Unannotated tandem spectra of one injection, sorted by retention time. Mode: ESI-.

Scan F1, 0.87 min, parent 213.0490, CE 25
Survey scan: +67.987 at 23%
213.0529: 1, 197.9910: 2, 171.9462: 2, 170.1176: 2, 169.1230: 4, 152.1078: 3, 151.1127: 2, 145.0854: 2, 145.0610: 100, 128.0342: 2, 127.0505: 9, 115.9190: 3, 98.0227: 1

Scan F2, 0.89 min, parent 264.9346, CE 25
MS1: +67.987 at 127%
188.2058: 7, 181.0695: 7, 150.8284: 6, 114.0234: 10, 112.9843: 100

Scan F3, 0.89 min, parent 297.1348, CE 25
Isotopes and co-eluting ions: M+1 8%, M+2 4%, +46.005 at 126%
297.1354: 38, 163.0607: 100, 110.0748: 17, 101.0227: 49

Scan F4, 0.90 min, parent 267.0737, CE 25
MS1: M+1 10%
267.0734: 100, 135.0301: 67

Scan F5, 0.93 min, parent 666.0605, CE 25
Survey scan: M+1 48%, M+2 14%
666.0596: 100, 519.5750: 2, 503.1907: 2, 128.0105: 2

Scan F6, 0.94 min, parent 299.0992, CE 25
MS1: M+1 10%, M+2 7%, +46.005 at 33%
299.0995: 12, 257.0517: 16, 239.0411: 100, 215.0046: 6, 196.9938: 35, 187.1547: 2, 154.9465: 7, 153.0561: 2, 100.8618: 2

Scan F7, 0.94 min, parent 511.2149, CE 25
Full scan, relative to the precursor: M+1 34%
511.2141: 100, 355.7168: 3, 268.8452: 3, 161.0061: 3, 116.9279: 3, 115.9194: 6, 114.9323: 11, 113.9251: 44, 98.9372: 11

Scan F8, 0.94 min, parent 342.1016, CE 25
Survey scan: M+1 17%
342.1020: 100, 324.0906: 56, 223.8401: 61, 222.8397: 27, 159.9755: 23, 158.9743: 22, 144.9221: 14, 120.1411: 14, 116.9271: 48, 116.9189: 41, 115.9193: 86, 100.9316: 55, 99.9240: 21

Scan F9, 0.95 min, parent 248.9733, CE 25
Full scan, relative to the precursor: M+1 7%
248.9731: 100, 112.9844: 4

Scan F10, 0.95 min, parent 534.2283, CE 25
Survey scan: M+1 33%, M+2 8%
265.1343: 15, 158.9746: 99, 115.9195: 100, 100.9319: 35

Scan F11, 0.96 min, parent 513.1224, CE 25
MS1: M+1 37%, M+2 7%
513.1223: 14, 495.1108: 2, 361.0392: 3, 331.0275: 2, 196.9542: 4, 183.9459: 2, 132.9223: 1, 116.9273: 29, 115.9194: 100, 100.9323: 31, 99.9244: 3

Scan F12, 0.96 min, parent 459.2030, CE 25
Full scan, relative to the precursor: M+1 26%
283.1107: 23, 258.8967: 24, 238.9329: 29, 223.1283: 25, 206.8982: 33, 157.9389: 21, 153.9848: 22, 112.9841: 39, 102.9551: 100

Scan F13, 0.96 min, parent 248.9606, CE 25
112.9844: 100

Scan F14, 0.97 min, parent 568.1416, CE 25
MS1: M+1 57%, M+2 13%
520.4956: 7, 498.1358: 90, 496.1543: 7, 488.8849: 7, 240.1895: 6, 228.2816: 7, 226.2298: 6, 176.7946: 5, 99.9244: 100, 76.8748: 5

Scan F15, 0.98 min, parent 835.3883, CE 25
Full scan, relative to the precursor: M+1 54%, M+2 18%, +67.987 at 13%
835.3876: 100, 701.3163: 1, 533.5188: 1, 507.2202: 1, 439.1948: 6, 351.9634: 1, 235.8329: 1, 182.9774: 1, 133.0648: 2, 118.8681: 1, 106.0191: 1, 91.9700: 1, 85.0274: 2

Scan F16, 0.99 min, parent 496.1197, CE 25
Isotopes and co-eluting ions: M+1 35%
496.1194: 100, 118.1284: 2, 116.9272: 5, 115.9194: 5, 99.9239: 3, 81.0927: 3

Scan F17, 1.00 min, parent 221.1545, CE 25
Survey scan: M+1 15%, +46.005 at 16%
221.1542: 100, 220.8455: 1

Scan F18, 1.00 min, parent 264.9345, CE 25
112.9843: 19, 96.9587: 100

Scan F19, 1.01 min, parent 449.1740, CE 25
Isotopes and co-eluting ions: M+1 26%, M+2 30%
402.6909: 97, 347.8224: 83, 230.1925: 94, 158.9742: 82, 108.8937: 72, 92.9262: 100

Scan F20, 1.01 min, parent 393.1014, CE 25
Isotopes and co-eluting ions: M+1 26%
393.1015: 100, 375.0885: 3, 336.0287: 3, 320.0713: 6, 289.9040: 3, 172.9549: 3, 171.9463: 32, 116.9276: 15, 115.9195: 4, 104.9524: 3, 99.9246: 17

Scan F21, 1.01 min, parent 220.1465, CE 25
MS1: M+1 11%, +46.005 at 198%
220.1465: 100, 207.8531: 1, 197.8568: 1, 182.0495: 1, 108.0932: 1

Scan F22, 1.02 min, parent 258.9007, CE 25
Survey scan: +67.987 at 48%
215.8170: 2, 200.8583: 100, 199.8508: 1, 157.1224: 1, 146.9378: 2, 99.9245: 19

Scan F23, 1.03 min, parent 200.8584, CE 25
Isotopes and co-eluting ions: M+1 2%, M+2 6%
200.8585: 100, 139.1114: 1, 115.9194: 1, 99.9244: 20

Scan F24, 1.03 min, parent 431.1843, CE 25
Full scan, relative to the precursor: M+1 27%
205.8271: 25, 203.8223: 24, 158.9748: 100

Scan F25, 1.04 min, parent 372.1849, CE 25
372.1856: 13, 312.1634: 6, 294.7876: 3, 236.0152: 11, 179.9488: 3, 140.0528: 3, 116.9271: 21, 115.9195: 100, 102.9885: 4, 100.9323: 31, 94.8848: 3

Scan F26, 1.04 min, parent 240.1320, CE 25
240.1324: 13, 224.0302: 6, 200.8515: 4, 196.1419: 100, 195.9731: 2, 195.1386: 8, 183.9132: 5, 180.1109: 2, 168.1471: 3, 155.0659: 13, 154.0630: 10, 101.0590: 4, 100.9241: 7, 99.9244: 14

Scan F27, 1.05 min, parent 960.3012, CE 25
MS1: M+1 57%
892.3145: 100, 789.4512: 47, 670.1006: 45, 581.4196: 68, 581.3411: 47, 498.1389: 53, 99.9243: 90

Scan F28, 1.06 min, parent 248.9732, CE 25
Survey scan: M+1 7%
248.9731: 100, 112.9844: 2

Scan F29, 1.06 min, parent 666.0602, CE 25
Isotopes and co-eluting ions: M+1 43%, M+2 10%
666.0598: 100, 398.3956: 3, 210.0502: 4, 158.9733: 4, 79.9629: 3

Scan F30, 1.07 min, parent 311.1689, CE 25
311.1696: 100, 280.9279: 3, 208.2572: 4, 174.9555: 23, 158.9748: 11, 115.9190: 13

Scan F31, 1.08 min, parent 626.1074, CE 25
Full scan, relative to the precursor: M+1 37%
581.3656: 100, 558.1204: 58, 526.3564: 23, 335.9601: 24, 229.9519: 30

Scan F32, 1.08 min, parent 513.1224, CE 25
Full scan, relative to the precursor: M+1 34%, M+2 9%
513.1218: 13, 485.7570: 2, 361.0391: 4, 294.3304: 2, 230.7668: 2, 196.9543: 3, 116.9273: 29, 115.9195: 100, 100.9323: 31

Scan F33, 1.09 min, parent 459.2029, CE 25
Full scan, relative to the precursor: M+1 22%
131.7063: 100, 131.4048: 97, 126.3400: 90, 82.4068: 97

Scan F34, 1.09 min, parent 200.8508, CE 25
99.9244: 100

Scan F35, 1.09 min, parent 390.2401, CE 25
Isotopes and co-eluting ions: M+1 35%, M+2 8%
390.2396: 100, 253.1614: 5, 219.9079: 4, 140.0544: 4, 90.8840: 4

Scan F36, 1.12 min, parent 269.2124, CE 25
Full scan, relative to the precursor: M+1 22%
269.2121: 100, 200.8581: 11

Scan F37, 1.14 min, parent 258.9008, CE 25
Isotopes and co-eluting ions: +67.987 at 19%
215.8162: 2, 200.8584: 100, 99.9245: 19

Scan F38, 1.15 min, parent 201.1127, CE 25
201.1127: 5, 100.9247: 6, 99.9244: 100

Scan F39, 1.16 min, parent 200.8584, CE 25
200.8585: 100, 99.9244: 19

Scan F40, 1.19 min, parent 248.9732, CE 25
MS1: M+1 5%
249.0266: 1, 249.0158: 1, 248.9731: 100, 248.9193: 1

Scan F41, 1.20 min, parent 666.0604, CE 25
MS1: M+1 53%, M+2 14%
666.0602: 100, 418.0306: 2, 289.2025: 2, 288.1371: 2, 156.8082: 2, 86.0206: 2

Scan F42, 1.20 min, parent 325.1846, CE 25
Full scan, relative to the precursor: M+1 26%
325.1844: 100, 301.7767: 3, 199.8513: 9

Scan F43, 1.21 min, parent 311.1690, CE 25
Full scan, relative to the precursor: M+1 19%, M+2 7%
311.1693: 100, 176.9818: 5, 174.9554: 15, 90.0024: 5

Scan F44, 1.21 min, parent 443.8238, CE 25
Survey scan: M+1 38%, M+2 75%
313.4930: 17, 199.8504: 100, 174.1860: 17, 140.2300: 18, 112.5766: 15, 97.4778: 30, 78.2771: 15, 76.2461: 17

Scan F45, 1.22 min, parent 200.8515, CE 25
99.9244: 100

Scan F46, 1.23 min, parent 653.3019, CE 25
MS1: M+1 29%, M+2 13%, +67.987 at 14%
653.3017: 100, 639.0798: 7, 441.8750: 6, 423.7745: 6, 411.7843: 6, 268.9212: 5, 128.8385: 5, 78.9571: 7

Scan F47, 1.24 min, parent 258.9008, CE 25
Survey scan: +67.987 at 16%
215.8162: 1, 200.8584: 100, 99.9244: 19

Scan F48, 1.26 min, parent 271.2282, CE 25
271.2277: 100, 138.5941: 13, 97.4771: 25

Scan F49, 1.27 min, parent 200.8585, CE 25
200.8586: 100, 99.9244: 20

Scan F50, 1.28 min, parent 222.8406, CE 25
222.8405: 100, 199.8505: 40, 99.9245: 19

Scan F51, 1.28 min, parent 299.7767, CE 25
299.7762: 100, 225.0895: 3, 199.8506: 54, 115.0233: 3

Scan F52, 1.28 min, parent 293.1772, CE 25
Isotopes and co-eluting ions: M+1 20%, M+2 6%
293.1791: 100, 236.1048: 33, 221.1545: 24, 220.1483: 5, 96.9582: 4

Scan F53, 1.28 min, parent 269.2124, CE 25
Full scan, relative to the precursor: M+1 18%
269.2126: 100, 200.8579: 8, 134.9544: 10, 130.2300: 8, 107.3909: 8, 97.4769: 15

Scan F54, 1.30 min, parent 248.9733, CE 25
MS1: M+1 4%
249.0267: 1, 249.0158: 1, 248.9731: 100, 248.9194: 1

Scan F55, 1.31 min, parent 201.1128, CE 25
201.1128: 9, 139.1119: 3, 100.9247: 5, 99.9244: 100

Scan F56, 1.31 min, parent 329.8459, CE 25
243.8087: 36, 225.7974: 100, 99.9241: 25, 92.0412: 13, 84.1209: 13

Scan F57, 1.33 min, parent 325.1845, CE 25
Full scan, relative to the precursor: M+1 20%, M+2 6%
325.1839: 100, 317.1370: 3, 248.7503: 3, 199.8509: 14, 177.0655: 3, 174.9805: 3, 168.7898: 3, 110.1130: 3

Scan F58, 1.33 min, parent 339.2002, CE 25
339.1997: 100, 265.0994: 5, 220.8461: 38, 158.9747: 8, 156.9800: 10, 115.9198: 6, 113.9246: 9, 100.9314: 7, 98.9370: 5

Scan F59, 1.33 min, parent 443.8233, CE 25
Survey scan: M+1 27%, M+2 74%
310.5676: 19, 275.3880: 20, 199.8510: 100, 116.9277: 18, 97.4795: 57, 97.4738: 18, 91.4663: 22

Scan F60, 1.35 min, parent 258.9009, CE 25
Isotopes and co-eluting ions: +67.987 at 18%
200.8584: 100, 99.9244: 19

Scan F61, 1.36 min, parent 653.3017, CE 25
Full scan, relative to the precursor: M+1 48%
653.3021: 100, 523.7178: 8, 464.2974: 7, 463.1868: 9, 448.5389: 8, 285.1253: 11, 78.9568: 10

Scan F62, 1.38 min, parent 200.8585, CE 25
200.8586: 100, 139.1119: 1, 99.9244: 19

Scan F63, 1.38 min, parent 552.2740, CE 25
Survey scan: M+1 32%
508.4745: 28, 410.4263: 27, 327.2330: 100, 283.2439: 53, 140.0107: 34

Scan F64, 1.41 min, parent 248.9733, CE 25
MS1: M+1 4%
249.0263: 1, 249.0159: 1, 248.9731: 100, 248.9314: 1, 248.9191: 1

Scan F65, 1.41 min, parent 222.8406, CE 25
222.8405: 100, 199.8505: 41, 99.9244: 20, 87.9480: 2

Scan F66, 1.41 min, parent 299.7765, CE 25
299.7760: 100, 199.8504: 35, 179.1550: 6

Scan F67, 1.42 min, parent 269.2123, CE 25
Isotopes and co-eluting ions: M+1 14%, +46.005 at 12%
269.2124: 100, 260.8664: 10, 215.3087: 8, 148.4536: 9, 97.4773: 27

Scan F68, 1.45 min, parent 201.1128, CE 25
201.1127: 11, 139.1119: 3, 100.9246: 5, 99.9244: 100

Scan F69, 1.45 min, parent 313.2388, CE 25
313.2384: 59, 265.7922: 14, 200.8590: 15, 144.9224: 67, 115.9196: 100, 100.9380: 13, 100.9316: 57, 75.0068: 31

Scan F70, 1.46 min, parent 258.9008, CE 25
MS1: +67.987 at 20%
215.8162: 1, 200.8584: 100, 199.8504: 1, 99.9244: 17

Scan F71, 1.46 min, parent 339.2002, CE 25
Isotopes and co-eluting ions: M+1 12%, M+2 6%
339.1999: 100, 310.0779: 2, 220.8458: 9, 219.0631: 2, 162.0792: 2, 156.9808: 3, 132.1214: 2, 115.9192: 4, 113.9249: 5

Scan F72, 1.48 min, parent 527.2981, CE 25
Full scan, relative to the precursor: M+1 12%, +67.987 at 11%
411.0443: 28, 330.2510: 100, 329.2479: 30, 234.1750: 27, 185.1749: 23

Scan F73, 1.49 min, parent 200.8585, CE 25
200.8587: 100, 139.1116: 1, 115.9194: 1, 99.9244: 20

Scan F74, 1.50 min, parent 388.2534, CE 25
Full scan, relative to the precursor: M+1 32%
388.2529: 100, 190.1726: 9, 138.1011: 10, 134.0546: 10, 85.0163: 10

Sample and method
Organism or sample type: Homo sapiens
Acquired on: Thermo Q Exactive Orbitrap
Medium: DMEM with 10% fetal bovine serum
Material: renal cancer cells
Genotype: STBD1 knockdown (shSTBD1)
Strain: RCC4
Method: negative ion mode
Extract: methanol-chloroform lipid extraction
Data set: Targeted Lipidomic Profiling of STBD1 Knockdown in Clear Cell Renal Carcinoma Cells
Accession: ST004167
